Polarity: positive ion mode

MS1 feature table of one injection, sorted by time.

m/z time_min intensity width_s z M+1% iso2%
315.625 6.13 5.4e3 3 2 44 -
528.308 6.13 1.8e4 3 1 26 -
508.572 6.13 7.9e3 2 - - -
504.307 6.13 7.0e3 2 - - -
363.288 6.13 5.8e3 4 1 25 -
442.353 6.14 1.5e4 4 1 24 -
370.354 6.14 6.2e3 38 - - -
184.984 6.14 3.8e3 49 - - -
492.241 6.14 2.7e4 3 1 17 -
449.198 6.14 2.2e4 3 1 18 -
452.277 6.14 9.1e3 3 1 17 -
538.243 6.14 5.9e3 3 - - -
395.277 6.15 1.2e4 3 1 22 -
319.225 6.15 1.1e4 3 1 20 -
247.125 6.15 9.7e3 3 - - -
454.512 6.15 7.6e3 2 - - -
292.655 6.15 6.8e3 3 2 33 -
437.291 6.15 4.8e3 3 1 30 -
282.277 6.15 4.3e3 3 - - -
546.357 6.15 2.7e4 3 1 25 -
592.338 6.15 1.4e4 2 - - -
304.654 6.15 1.1e4 3 2 38 -
568.339 6.15 9.7e3 3 1 29 -
358.204 6.16 6.1e3 4 - - -
261.219 6.16 3.9e3 3 - - -
494.295 6.16 1.5e4 2 2 47 -
327.230 6.16 8.6e3 3 1 26 -
250.627 6.16 7.3e3 3 2 27 -
603.299 6.17 3.5e4 3 1 27 -
268.660 6.17 2.3e4 3 2 27 -
457.205 6.17 1.1e4 3 1 19 -
406.760 6.17 1.0e4 3 2 47 -
295.195 6.17 9.2e3 3 1 17 -
335.189 6.17 8.5e3 4 - - -
497.977 6.17 8.1e3 2 - - -
484.277 6.17 8.1e3 3 1 36 -
502.346 6.17 7.6e3 3 - - -
259.658 6.17 7.3e3 3 2 49 -
317.179 6.17 7.2e3 4 - - -
586.306 6.17 6.3e3 3 1 30 -
830.520 6.17 4.4e3 3 - - -
434.739 6.17 4.1e3 3 - - -
340.322 6.17 3.9e3 3 - - -
309.624 6.17 3.7e4 3 2 29 -
496.859 6.17 3.4e4 2 1 40 -
459.248 6.17 2.8e4 3 - - -
240.099 6.17 2.7e4 3 1 8 -
597.282 6.17 2.6e4 3 1 28 5
276.654 6.17 2.3e4 3 2 26 -
336.221 6.17 2.2e4 3 - - -
564.313 6.17 1.2e4 3 1 31 27
301.637 6.17 1.2e4 3 2 39 -
259.661 6.17 8.5e3 3 - - -
518.732 6.17 8.5e3 2 - - -
507.326 6.17 8.2e3 2 2 69 -
269.647 6.17 6.0e3 3 - - -
356.527 6.17 5.5e3 3 3 40 -
318.118 6.17 5.4e3 2 - - -
557.797 6.17 5.0e3 3 - - -
762.978 6.17 4.8e3 2 2 69 -
374.188 6.17 4.5e3 3 2 37 -
618.250 6.17 4.2e3 3 - - -
301.633 6.18 1.3e4 3 2 37 -
318.622 6.18 6.2e3 4 - - -
280.671 6.18 5.4e3 3 2 58 -
665.264 6.18 4.1e3 3 1 39 -
279.092 6.18 1.1e4 7 - - -
504.345 6.18 7.8e3 2 1 29 -
474.357 6.20 1.0e4 3 - - -
478.295 6.20 2.4e4 4 1 25 -
257.210 6.20 4.6e3 3 - - -
115.962 6.21 6.2e3 118 - - -
184.984 6.21 4.1e3 6 - - -
491.243 6.22 5.1e3 27 - - -
412.343 6.22 6.5e3 3 - - -
337.274 6.22 6.0e3 4 1 26 -
475.279 6.22 4.5e3 14 - - -
332.328 6.23 7.1e3 3 1 25 -
371.265 6.23 5.2e3 17 2 43 -
165.988 6.23 4.8e3 54 - - -
124.086 6.23 3.0e4 79 - - -
359.187 6.23 8.2e3 3 1 27 -
332.333 6.23 6.8e3 3 1 26 -
99.512 6.23 5.4e3 58 - - -
399.769 6.23 5.1e3 15 2 41 -
185.115 6.23 5.0e3 6 - - -
343.223 6.23 4.6e3 4 - - -
225.911 6.23 4.6e3 118 - - -
125.083 6.23 4.2e3 14 - - -
398.326 6.24 1.4e4 5 1 25 -
255.945 6.24 9.9e3 4 - - -
184.002 6.24 9.7e3 3 - - -
285.221 6.24 8.3e3 3 - - -
526.292 6.24 6.7e3 3 1 19 -
82.015 6.24 4.9e3 7 - - -
481.204 6.24 4.8e3 3 - - -
301.076 6.24 4.3e3 15 - - -
231.907 6.24 4.2e3 3 - - -
435.286 6.24 1.3e4 26 - - -
90.507 6.24 1.3e4 54 - - -
499.212 6.24 7.2e3 3 - - -
542.257 6.24 4.0e3 1 - - -
91.504 6.25 5.3e3 55 - - -
250.627 6.25 4.1e3 3 - - -
642.360 6.25 1.7e4 3 1 29 -
796.535 6.25 1.3e4 3 1 36 14
327.231 6.25 7.4e3 3 - - -
340.657 6.25 5.8e3 3 - - -
319.654 6.25 4.3e3 3 - - -
98.961 6.26 8.6e3 58 - - -
630.307 6.26 7.8e3 2 1 28 -
284.665 6.26 4.5e3 3 - - -
334.632 6.26 4.5e3 2 - - -
600.352 6.26 1.9e4 3 1 29 7
546.593 6.26 9.8e3 2 - - -
653.312 6.26 5.4e3 2 - - -
291.253 6.27 3.9e4 2 1 16 -
336.310 6.27 2.0e4 2 - - -
782.565 6.27 1.7e4 2 1 40 -
757.469 6.27 1.4e4 3 - - -
725.554 6.27 1.1e4 2 - - -
584.310 6.27 9.5e3 2 - - -
509.262 6.27 9.1e3 1 - - -
542.323 6.27 8.8e3 1 1 24 -
780.549 6.27 8.5e3 2 1 39 -
560.227 6.27 8.2e3 2 - - -
519.797 6.27 7.4e3 2 - - -
808.580 6.27 6.5e3 2 1 47 -
401.289 6.27 5.8e3 3 - - -
530.322 6.27 5.4e3 2 - - -
622.198 6.27 5.3e3 2 - - -
561.146 6.27 4.9e3 2 - - -
577.218 6.27 4.3e3 2 - - -
165.103 6.27 3.9e3 2 - - -
538.246 6.27 2.9e4 2 1 28 -
555.234 6.27 1.3e4 2 - - -
288.600 6.27 1.2e4 2 - - -
151.096 6.27 1.1e4 2 - - -
467.208 6.27 1.1e4 3 - - -
365.135 6.27 9.1e3 3 - - -
316.229 6.27 8.4e3 3 - - -
329.208 6.27 6.9e3 2 - - -
375.204 6.27 6.2e3 3 - - -
380.336 6.27 5.9e3 2 - - -
512.210 6.27 5.7e3 2 - - -
248.620 6.27 5.6e3 3 - - -
468.370 6.27 5.0e3 3 - - -
501.226 6.27 4.9e3 2 - - -
335.278 6.28 3.7e4 2 - - -
490.224 6.28 3.5e4 3 1 21 -
433.231 6.28 3.4e4 3 1 20 -
436.495 6.28 2.6e4 2 - - -
465.278 6.28 2.3e4 2 2 50 -
259.147 6.28 2.2e4 3 - - -
492.743 6.28 2.2e4 2 - - -
718.884 6.28 1.9e4 2 2 70 -
472.214 6.28 1.9e4 3 - - -
484.253 6.28 1.6e4 2 2 60 -
476.497 6.28 1.5e4 2 - - -
510.213 6.28 1.3e4 3 - - -
603.297 6.28 1.1e4 2 1 26 -
431.187 6.28 9.9e3 3 1 28 -
390.338 6.28 9.6e3 3 1 26 -
265.596 6.28 9.4e3 3 - - -
902.479 6.28 8.9e3 2 1 33 -
358.262 6.28 8.8e3 3 - - -
884.471 6.28 8.2e3 2 1 48 -
967.506 6.28 7.2e3 2 1 33 -
353.166 6.28 6.7e3 2 - - -
274.602 6.28 5.9e3 3 2 27 -
710.894 6.28 5.8e3 2 - - -
951.533 6.28 4.7e3 2 - - -
946.018 6.28 4.7e3 1 - - -
759.564 6.28 4.2e3 3 - - -
271.980 6.28 4.2e3 2 - - -
499.723 6.28 4.2e3 2 - - -
713.442 6.28 4.0e4 3 1 34 7
929.547 6.28 1.8e4 2 1 56 25
313.455 6.28 1.4e4 2 - - -
393.242 6.28 1.3e4 3 1 24 -
276.126 6.28 4.9e3 2 - - -
691.463 6.28 4.6e3 3 - - -
605.308 6.28 4.2e3 7 - - -
513.265 6.29 3.3e4 2 2 38 -
739.905 6.29 2.3e4 2 2 71 -
342.513 6.29 6.0e3 3 3 58 -
450.358 6.29 2.3e4 3 1 29 -
971.593 6.29 2.2e4 2 1 58 25
472.770 6.29 2.2e4 3 - - -
494.517 6.29 1.6e4 2 - - -
993.123 6.29 1.5e4 2 1 46 -
463.763 6.29 1.4e4 2 2 45 -
482.737 6.29 1.3e4 4 2 43 -
505.276 6.29 1.3e4 2 2 48 -
988.067 6.29 1.2e4 2 - - -
506.279 6.29 7.4e3 3 - - -
731.910 6.29 6.1e3 2 2 98 -
979.579 6.29 5.9e3 2 2 127 -
464.777 6.29 5.8e3 3 - - -
540.319 6.29 5.3e3 3 2 46 -
760.930 6.30 9.0e3 2 2 81 -
792.424 6.30 8.8e3 3 2 90 -
744.958 6.30 5.1e3 3 2 99 -
741.953 6.30 4.3e3 2 2 71 -
752.943 6.31 1.8e4 3 2 83 -
990.124 6.31 1.4e4 2 2 60 -
487.298 6.31 1.3e4 3 2 44 -
981.632 6.31 1.1e4 2 2 127 -
660.489 6.31 1.0e4 2 - - -
647.433 6.31 7.2e3 5 - - -
275.634 6.31 5.7e3 4 - - -
136.931 6.31 5.6e3 6 - - -
833.185 6.31 4.6e3 2 - - -
295.642 6.31 4.0e3 3 - - -
992.246 6.31 3.9e4 2 - - -
502.106 6.31 3.8e4 2 - - -
500.856 6.31 3.7e4 3 - - -
499.531 6.31 3.7e4 2 - - -
599.690 6.31 3.0e4 2 - - -
503.284 6.31 2.7e4 3 - - -
992.402 6.31 2.6e4 2 - - -
269.647 6.31 2.5e4 3 2 26 -
269.160 6.31 1.7e4 3 - - -
522.794 6.31 1.5e4 3 - - -
500.986 6.31 1.3e4 2 - - -
351.201 6.31 1.3e4 3 3 76 -
281.171 6.31 1.3e4 1 - - -
521.639 6.31 1.1e4 3 3 67 -
926.517 6.31 1.1e4 3 1 44 -
478.552 6.31 1.0e4 2 - - -
995.668 6.31 9.2e3 2 - - -
641.365 6.31 9.2e3 3 - - -
685.391 6.31 7.6e3 3 - - -
837.839 6.31 7.5e3 2 3 140 -
997.667 6.31 7.4e3 3 - - -
291.618 6.31 7.1e3 4 - - -
730.404 6.31 6.8e3 3 2 70 -
366.336 6.31 6.5e3 3 - - -
140.542 6.31 6.5e3 4 - - -
296.055 6.31 6.4e3 3 - - -
200.973 6.31 5.5e3 4 - - -
374.690 6.31 4.8e3 4 - - -
258.110 6.31 3.8e3 2 - - -
267.943 6.32 3.3e4 3 - - -
289.177 6.32 2.4e4 4 2 40 -
525.300 6.32 2.2e4 3 2 43 -
763.263 6.32 2.1e4 2 2 90 -
258.643 6.32 2.0e4 4 - - -
771.967 6.32 1.6e4 2 2 88 -
485.777 6.32 1.3e4 3 - - -
297.147 6.32 1.3e4 4 2 30 -
516.049 6.32 9.6e3 2 - - -
342.336 6.32 9.0e3 4 1 24 -
268.318 6.32 8.4e3 3 - - -
336.221 6.32 7.7e3 4 - - -
159.947 6.32 7.7e3 4 - - -
796.974 6.32 7.3e3 3 - - -
260.658 6.32 7.3e3 5 - - -
543.275 6.32 6.4e3 3 2 51 -
148.532 6.32 6.1e3 4 - - -
314.028 6.32 5.9e3 4 - - -
298.147 6.32 5.4e3 3 - - -
516.645 6.32 5.3e3 3 3 63 -
268.824 6.32 4.6e3 3 - - -
523.803 6.32 4.5e3 3 - - -
686.508 6.32 3.8e3 2 - - -
362.521 6.32 3.8e3 3 - - -
755.988 6.32 2.9e4 3 2 49 -
518.732 6.32 1.7e4 4 - - -
534.791 6.32 9.5e3 4 - - -
805.460 6.32 9.1e3 3 2 78 -
995.140 6.32 5.6e3 2 - - -
290.176 6.32 5.6e3 4 - - -
564.772 6.32 5.5e3 4 - - -
681.420 6.32 5.4e3 3 3 107 -
298.142 6.32 5.3e3 3 2 42 -
765.976 6.33 2.4e4 3 2 85 -
564.314 6.33 2.2e4 4 1 31 -
177.957 6.33 1.9e4 6 - - -
797.474 6.33 1.2e4 4 2 67 -
374.188 6.33 1.2e4 4 - - -
480.531 6.33 9.1e3 2 - - -
603.413 6.33 7.5e3 5 - - -
557.294 6.33 7.4e3 3 - - -
553.795 6.33 6.2e3 5 2 66 -
351.871 6.33 5.8e3 3 - - -
499.811 6.33 5.6e3 3 - - -
558.298 6.33 5.4e3 3 2 54 -
403.762 6.33 3.9e3 2 - - -
277.669 6.33 1.3e4 3 2 33 -
557.798 6.33 1.2e4 5 2 43 -
565.782 6.33 9.9e3 4 - - -
598.278 6.33 9.8e3 5 - - -
557.287 6.33 6.7e3 4 - - -
566.291 6.33 5.6e3 3 2 52 -
775.987 6.34 3.2e4 3 2 82 -
597.282 6.34 3.2e4 5 - - -
788.988 6.34 8.4e3 3 2 87 -
768.005 6.34 6.6e3 2 2 94 -
586.306 6.34 5.3e3 5 1 30 -
143.952 6.34 4.9e3 4 - - -
784.962 6.34 4.0e3 3 - - -
301.634 6.34 1.5e4 6 2 37 -
240.099 6.34 1.3e4 5 - - -
559.387 6.34 1.3e4 3 - - -
520.834 6.34 8.1e3 2 - - -
416.772 6.34 6.8e3 3 2 66 -
810.485 6.34 5.2e3 2 2 75 -
365.534 6.34 4.2e3 3 - - -
539.814 6.34 4.0e3 3 - - -
309.625 6.35 3.9e4 6 2 32 -
522.769 6.35 1.2e4 1 - - -
570.355 6.35 1.2e4 3 1 25 -
559.382 6.35 1.1e4 4 - - -
504.346 6.35 1.1e4 3 1 20 -
778.986 6.35 8.2e3 2 2 92 -
318.118 6.35 7.5e3 6 - - -
602.274 6.35 6.9e3 5 - - -
541.326 6.35 5.5e3 2 2 67 -
299.170 6.35 4.9e3 4 - - -
665.256 6.35 3.9e3 4 - - -
606.308 6.35 2.3e4 3 1 29 -
272.666 6.35 1.6e4 3 2 40 -
424.341 6.35 1.4e4 3 1 24 -
485.267 6.35 7.1e3 2 - - -
570.805 6.35 4.4e3 2 - - -
604.439 6.35 4.3e3 3 - - -
323.136 6.35 3.8e3 2 - - -
603.297 6.36 1.6e4 3 1 25 -
365.135 6.36 1.1e4 3 1 23 -
560.413 6.36 7.8e3 3 1 29 -
553.312 6.36 6.7e3 3 - - -
306.129 6.36 6.3e3 7 2 33 -
623.297 6.36 6.2e3 3 - - -
263.237 6.36 4.5e3 4 - - -
618.247 6.36 4.4e3 3 - - -
314.644 6.36 4.1e3 3 - - -
322.630 6.36 9.6e3 2 - - -
555.292 6.36 9.3e3 6 1 25 -
611.249 6.36 6.5e3 5 - - -
532.619 6.36 5.9e3 3 - - -
495.318 6.36 5.5e3 3 - - -
471.330 6.37 3.1e4 4 - - -
399.251 6.37 3.0e4 3 - - -
332.332 6.37 3.0e4 3 1 23 -
509.286 6.37 8.3e3 4 1 37 -
61.008 6.37 6.7e3 6 - - -
488.583 6.37 6.4e3 2 - - -
393.262 6.37 6.2e3 3 - - -
437.198 6.37 4.1e3 3 - - -
603.407 6.37 3.9e3 4 - - -
400.703 6.37 1.3e4 2 - - -
90.507 6.37 1.3e4 6 - - -
516.385 6.37 1.3e4 2 - - -
315.180 6.37 5.4e3 4 - - -
399.770 6.37 5.2e3 6 - - -
270.312 6.37 4.2e3 3 - - -
383.279 6.38 3.3e4 3 - - -
472.360 6.38 2.3e4 3 1 26 -
118.065 6.38 1.7e4 8 1 9 -
337.273 6.38 1.5e4 4 1 24 -
271.154 6.38 1.2e4 4 1 21 -
435.289 6.38 8.6e3 6 - - -
405.467 6.38 6.0e3 2 - - -
371.266 6.38 6.0e3 6 2 42 -
446.335 6.38 4.1e3 3 - - -
428.332 6.38 2.1e4 3 1 23 -
214.918 6.38 2.0e4 4 - - -
158.027 6.38 2.0e4 6 - - -
81.520 6.38 2.0e4 6 - - -
142.976 6.38 1.7e4 5 - - -
473.265 6.38 1.7e4 4 1 23 -
547.236 6.38 9.8e3 3 - - -
140.999 6.38 9.1e3 7 - - -
531.268 6.38 9.1e3 3 1 25 -
123.040 6.38 8.9e3 6 - - -
167.011 6.38 7.8e3 5 - - -
356.279 6.38 7.3e3 4 1 22 -
465.259 6.38 6.0e3 3 - - -
115.963 6.38 5.6e3 6 - - -
91.505 6.38 5.6e3 6 - - -
270.316 6.38 5.1e3 3 - - -
239.966 6.38 4.6e3 4 - - -
82.014 6.38 3.9e3 6 - - -
214.090 6.39 3.5e4 6 1 12 5
84.960 6.39 1.8e4 4 - - -
384.309 6.39 1.1e4 3 - - -
143.995 6.39 9.6e3 4 - - -
98.961 6.39 8.7e3 8 - - -
112.977 6.39 7.1e3 5 - - -
327.244 6.39 5.8e3 4 - - -
156.040 6.39 5.3e3 7 - - -
128.019 6.39 4.8e3 5 - - -
158.960 6.39 4.2e3 5 - - -
124.086 6.39 2.5e4 6 - - -
97.991 6.39 2.4e4 5 - - -
422.325 6.39 2.4e4 3 1 22 -
110.008 6.39 9.3e3 5 1 16 19
130.966 6.39 7.3e3 7 - - -
99.512 6.39 5.0e3 6 - - -
